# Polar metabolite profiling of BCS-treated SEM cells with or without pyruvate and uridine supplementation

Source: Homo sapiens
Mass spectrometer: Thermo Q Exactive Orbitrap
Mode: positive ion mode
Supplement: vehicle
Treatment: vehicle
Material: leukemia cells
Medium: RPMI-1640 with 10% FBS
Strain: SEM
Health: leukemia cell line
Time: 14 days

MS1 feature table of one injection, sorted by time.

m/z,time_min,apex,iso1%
178.070,9.46,2.1e5,-
234.076,9.46,2.1e5,-
301.051,9.46,1.9e5,-
101.016,9.46,1.3e5,-
350.070,9.46,1.2e5,-
450.102,9.46,9.2e4,-
126.055,9.46,9.1e4,-
222.097,9.46,8.0e4,-
291.067,9.46,7.5e4,-
83.270,9.46,7.1e4,-
127.039,9.46,6.7e4,-
256.012,9.46,5.4e4,-
96.044,9.49,2.5e5,-
364.103,9.49,2.4e5,-
392.061,9.49,1.8e5,-
160.060,9.49,1.5e5,-
432.053,9.49,1.4e5,-
107.053,9.49,1.4e5,-
240.107,9.49,1.3e5,-
298.038,9.49,1.2e5,-
361.170,9.49,1.1e5,-
241.059,9.49,8.1e4,-
128.070,9.49,7.9e4,-
290.268,9.49,7.2e4,-
508.108,9.51,5.9e5,22
361.181,9.51,5.6e5,-
267.097,9.51,4.5e5,21
427.097,9.51,3.1e5,-
666.128,9.51,2.3e5,-
120.044,9.51,2.0e5,-
101.059,9.51,2.0e5,-
172.116,9.51,1.4e5,-
507.112,9.51,1.4e5,-
150.076,9.51,7.9e4,-
229.198,9.51,7.4e4,-
221.003,9.51,6.8e4,-
227.113,9.54,2.2e5,-
100.075,9.54,1.1e5,-
136.112,9.54,1.1e5,-
442.974,9.54,9.6e4,-
302.096,9.54,9.6e4,-
200.164,9.54,5.4e4,-
557.123,9.56,8.4e4,-
130.122,9.56,6.8e4,-
245.112,9.56,6.3e4,-
130.043,9.59,5.0e5,-
130.042,9.59,2.1e5,-
125.071,9.59,1.3e5,-
377.048,9.59,9.9e4,-
148.041,9.59,8.9e4,-
170.117,9.59,7.6e4,-
157.169,9.59,7.1e4,-
167.033,9.59,6.2e4,-
192.024,9.61,2.5e5,-
323.106,9.61,2.2e5,-
202.180,9.61,1.4e5,-
226.037,9.61,1.4e5,-
339.062,9.61,1.1e5,-
145.097,9.61,1.1e5,-
143.056,9.61,1.0e5,-
160.133,9.61,1.0e5,-
75.031,9.61,9.5e4,-
234.096,9.61,9.0e4,-
295.210,9.61,8.3e4,-
222.112,9.61,7.4e4,-
212.164,9.61,6.0e4,-
680.470,9.61,5.6e4,-
305.096,9.61,5.0e4,-
170.042,9.64,5.5e5,-
537.040,9.64,2.8e5,-
294.053,9.64,2.7e5,-
358.070,9.64,2.6e5,-
295.112,9.64,2.6e5,-
89.054,9.64,2.5e5,-
153.070,9.64,2.4e5,-
146.165,9.64,2.3e5,-
479.129,9.64,1.8e5,-
333.058,9.64,1.6e5,-
232.081,9.64,1.6e5,-
244.164,9.64,1.5e5,-
177.159,9.64,1.4e5,-
194.084,9.64,1.4e5,-
332.077,9.64,1.1e5,-
387.137,9.64,1.1e5,-
250.050,9.64,1.0e5,-
115.094,9.64,9.7e4,-
354.058,9.64,9.5e4,-
209.153,9.64,8.5e4,-
280.161,9.64,8.1e4,-
87.091,9.64,8.0e4,-
103.062,9.64,7.9e4,-
85.052,9.64,7.4e4,-
241.154,9.64,5.0e4,-
149.057,9.66,5.8e5,-
238.044,9.66,5.8e5,-
317.081,9.66,5.3e5,14
371.039,9.66,3.5e5,-
107.065,9.66,1.9e5,-
198.052,9.66,1.7e5,-
89.107,9.66,1.5e5,-
260.076,9.66,1.4e5,-
333.175,9.66,1.3e5,-
227.102,9.66,1.3e5,-
260.026,9.66,1.2e5,-
272.171,9.66,1.1e5,-
211.056,9.66,1.1e5,-
242.065,9.66,1.1e5,-
167.106,9.66,9.7e4,-
254.018,9.66,9.4e4,-
460.201,9.66,9.2e4,-
129.138,9.66,8.5e4,-
175.089,9.66,8.0e4,-
198.148,9.66,8.0e4,-
115.075,9.66,7.2e4,-
214.098,9.66,6.2e4,-
186.196,9.66,5.4e4,-
263.086,9.69,3.2e5,-
130.089,9.69,1.8e5,-
242.076,9.69,1.6e5,-
219.097,9.69,1.0e5,-
118.122,9.69,9.1e4,-
97.076,9.69,5.2e4,-
538.133,9.71,3.6e5,-
516.150,9.71,2.5e5,-
86.095,9.71,2.4e5,-
148.050,9.71,1.9e5,-
87.104,9.71,1.3e5,-
151.111,9.71,1.1e5,-
721.498,9.71,9.6e4,-
380.165,9.71,7.1e4,-
222.028,9.74,4.5e5,-
71.072,9.74,2.1e5,-
270.147,9.74,1.5e5,-
284.031,9.74,1.1e5,-
168.123,9.74,1.0e5,-
183.101,9.74,9.8e4,-
97.991,9.74,6.9e4,-
71.085,9.74,5.5e4,-
263.049,9.76,3.2e5,-
184.051,9.76,2.1e5,-
184.027,9.76,1.9e5,-
361.088,9.76,1.1e5,-
150.127,9.76,1.1e5,-
199.144,9.76,9.4e4,-
123.080,9.76,9.0e4,-
229.198,9.76,9.0e4,-
104.106,9.79,2.4e5,-
399.072,9.79,1.5e5,-
536.164,9.79,1.4e5,-
425.042,9.79,1.0e5,-
94.065,9.79,5.8e4,-
86.096,9.81,5.4e5,-
550.205,9.81,4.4e5,-
582.207,9.81,2.9e5,-
161.164,9.81,1.7e5,-
298.095,9.81,1.5e5,-
369.116,9.81,1.5e5,-
461.356,9.81,1.1e5,-
722.503,9.81,9.7e4,-
91.783,9.81,9.1e4,-
169.085,9.81,7.4e4,-
228.231,9.81,6.8e4,-
242.125,9.84,5.8e5,-
136.021,9.84,3.3e5,-
80.973,9.84,2.5e5,-
88.039,9.84,2.4e5,-
92.046,9.84,1.7e5,-
186.052,9.84,1.5e5,-
116.070,9.84,1.4e5,-
353.121,9.84,1.3e5,-
131.162,9.84,1.0e5,-
419.079,9.84,9.7e4,-
190.199,9.86,1.5e5,-
871.189,9.86,1.0e5,-
239.127,9.86,9.7e4,-
710.110,9.89,5.5e5,21
184.136,9.89,4.7e5,-
893.173,9.89,2.0e5,-
398.079,9.89,1.2e5,-
91.054,9.89,7.5e4,-
166.026,9.89,6.6e4,-
726.082,9.89,5.1e4,-
76.458,9.91,1.5e5,-
345.103,9.91,8.8e4,-
748.091,9.91,7.3e4,-
76.457,9.91,7.1e4,-
329.059,9.91,6.9e4,-
127.111,9.91,6.3e4,-
328.010,9.91,5.3e4,-
178.122,9.94,1.7e5,-
144.138,9.94,1.4e5,-
336.138,9.94,1.3e5,-
252.996,9.94,9.6e4,-
184.027,9.94,9.5e4,-
680.471,9.94,6.7e4,-
321.091,9.96,5.4e5,14
321.052,9.96,3.4e5,-
148.096,9.96,6.9e4,-
314.145,9.96,6.6e4,-
126.265,9.96,6.5e4,-
138.091,9.96,6.4e4,-
211.169,9.96,6.4e4,-
233.174,9.96,5.8e4,-
759.211,9.96,4.5e4,-
383.215,9.96,3.8e4,-
306.073,9.99,3.7e5,-
530.053,9.99,1.9e5,-
250.999,9.99,1.2e5,-
378.066,9.99,9.2e4,-
160.133,9.99,7.6e4,-
340.987,9.99,7.2e4,-
280.161,9.99,6.6e4,-
184.034,9.99,6.4e4,-
290.268,9.99,6.4e4,-
140.010,9.99,5.8e4,-
215.102,9.99,5.8e4,-
127.074,9.99,5.0e4,-
475.092,10.01,4.6e5,26
158.153,10.01,3.5e5,-
196.060,10.01,2.0e5,-
250.987,10.01,1.5e5,-
543.024,10.01,1.5e5,-
444.377,10.01,1.3e5,-
716.150,10.01,1.2e5,-
310.111,10.01,1.2e5,-
491.088,10.01,1.1e5,-
187.180,10.01,1.0e5,-
721.500,10.01,1.0e5,-
380.097,10.01,9.9e4,-
118.122,10.01,7.7e4,-
195.002,10.04,1.7e5,-
448.046,10.04,1.4e5,-
460.071,10.04,9.2e4,-
180.065,10.04,6.8e4,-
139.050,10.04,6.7e4,-
647.453,10.04,6.7e4,-
200.037,10.04,5.8e4,-
445.975,10.04,5.7e4,-
330.006,10.04,4.6e4,-
133.086,10.04,4.1e4,-
178.070,10.06,1.2e5,-
284.196,10.06,1.1e5,-
164.055,10.06,9.1e4,-
214.070,10.06,9.1e4,-
198.148,10.06,8.7e4,-
209.076,10.06,8.5e4,-
431.381,10.06,7.3e4,-
478.097,10.06,7.0e4,-
279.092,10.06,6.2e4,-
328.123,10.06,5.3e4,-
158.081,10.06,4.5e4,-
274.273,10.06,4.4e4,-
162.112,10.06,4.2e4,-
166.014,10.06,4.1e4,-
162.054,10.06,4.1e4,-
367.002,10.06,4.0e4,-
120.065,10.08,5.5e5,-
128.143,10.08,4.1e5,12
302.085,10.08,1.3e5,-
338.340,10.08,1.2e5,-
160.060,10.08,8.7e4,-
213.159,10.08,8.7e4,-
280.101,10.08,8.6e4,-
294.081,10.08,8.5e4,-
203.175,10.08,8.2e4,-
416.091,10.08,7.2e4,-
150.064,10.08,7.0e4,-
211.096,10.08,6.7e4,-
241.154,10.08,6.6e4,-
788.607,10.08,6.1e4,-
106.086,10.08,6.0e4,-
274.040,10.08,5.7e4,-
237.195,10.08,5.4e4,-
708.504,10.08,5.2e4,-
480.072,10.08,5.2e4,-
459.068,10.11,4.9e5,-
181.082,10.11,1.3e5,-
172.071,10.11,1.1e5,-
410.071,10.11,1.1e5,-
611.095,10.11,1.0e5,-
342.041,10.11,8.8e4,-
72.044,10.11,7.8e4,-
167.068,10.11,7.1e4,-
416.078,10.11,5.0e4,-
154.049,10.11,4.6e4,-
180.102,10.11,4.2e4,-
79.021,10.11,4.0e4,-
136.075,10.11,3.9e4,-
205.081,10.13,4.4e5,-
428.081,10.13,3.0e5,-
489.112,10.13,2.4e5,-
436.064,10.13,1.1e5,-
415.078,10.13,8.8e4,-
256.029,10.13,7.4e4,-
169.121,10.13,6.6e4,-
110.060,10.13,5.1e4,-
279.179,10.13,5.0e4,-
320.107,10.16,4.3e5,12
450.016,10.16,3.5e5,-
156.029,10.16,1.7e5,-
446.092,10.16,1.5e5,-
451.048,10.16,9.7e4,-
427.084,10.16,9.5e4,-
433.036,10.16,8.9e4,-
642.027,10.16,8.1e4,-
407.041,10.16,8.0e4,-
128.034,10.16,7.8e4,-
167.106,10.16,7.8e4,-
215.016,10.16,7.3e4,-
610.177,10.16,7.1e4,-
660.039,10.16,6.5e4,-
248.076,10.16,6.4e4,-
167.033,10.16,5.6e4,-
160.096,10.16,4.8e4,-
142.086,10.16,4.7e4,-
384.293,10.16,4.5e4,-
224.076,10.18,5.8e5,-
191.066,10.18,5.5e5,-
212.042,10.18,1.4e5,-
228.071,10.18,1.4e5,-
208.044,10.18,1.4e5,-
131.033,10.18,1.3e5,-
190.034,10.18,1.3e5,-
451.117,10.18,9.6e4,-
146.044,10.18,8.3e4,-
965.090,10.18,7.8e4,-
157.013,10.18,7.6e4,-
414.058,10.18,7.4e4,-
129.018,10.18,7.4e4,-
855.055,10.18,7.0e4,-
287.086,10.18,6.9e4,-
296.062,10.18,6.5e4,-
384.092,10.18,6.4e4,-
207.158,10.18,6.3e4,-
436.339,10.18,6.1e4,-
266.087,10.18,6.1e4,-
96.044,10.18,6.0e4,-
237.107,10.18,6.0e4,-
174.997,10.18,5.9e4,-
253.066,10.18,5.9e4,-
265.102,10.18,5.7e4,-
363.170,10.18,5.4e4,-
97.028,10.18,5.3e4,-
87.044,10.18,5.1e4,-
130.159,10.21,5.0e5,-
405.007,10.21,2.7e5,-
337.086,10.21,1.9e5,-
337.029,10.21,1.4e5,-
235.055,10.21,1.2e5,-
249.000,10.21,7.5e4,-
132.029,10.21,6.4e4,-
429.084,10.21,6.2e4,-
152.016,10.21,5.2e4,-
253.179,10.21,5.0e4,-
572.064,10.21,5.0e4,-
193.158,10.21,4.7e4,-
121.086,10.21,4.4e4,-
332.043,10.21,4.0e4,-
186.062,10.23,4.9e5,-
141.040,10.23,3.8e5,-
298.076,10.23,2.4e5,-
168.065,10.23,2.1e5,-
422.034,10.23,1.8e5,-
348.068,10.23,1.8e5,-
625.109,10.23,1.7e5,34
323.106,10.23,1.6e5,-
260.052,10.23,1.4e5,-
199.180,10.23,1.2e5,-
663.449,10.23,9.6e4,-
239.065,10.23,6.7e4,-
141.018,10.23,6.1e4,-
225.071,10.23,6.1e4,-
352.319,10.23,5.3e4,-
228.231,10.23,5.3e4,-
491.030,10.23,5.2e4,-
422.107,10.23,5.2e4,-
319.075,10.26,4.2e5,-
144.065,10.26,3.6e5,-
350.069,10.26,2.9e5,-
230.065,10.26,2.4e5,-
360.111,10.26,1.5e5,-
126.055,10.26,1.2e5,-
646.039,10.26,1.0e5,-
402.084,10.26,7.5e4,-
426.988,10.26,5.7e4,-
152.056,10.26,5.5e4,-
71.085,10.26,4.9e4,-
190.071,10.26,4.7e4,-
137.065,10.26,4.6e4,-
410.020,10.26,4.6e4,-
464.371,10.26,4.5e4,-
178.159,10.26,4.3e4,-
381.040,10.26,4.1e4,-
340.025,10.28,4.5e5,14
615.148,10.28,1.8e5,34
652.047,10.28,1.7e5,-
324.057,10.28,1.3e5,-
255.064,10.28,9.2e4,-
322.015,10.28,8.2e4,-
397.123,10.28,6.7e4,-
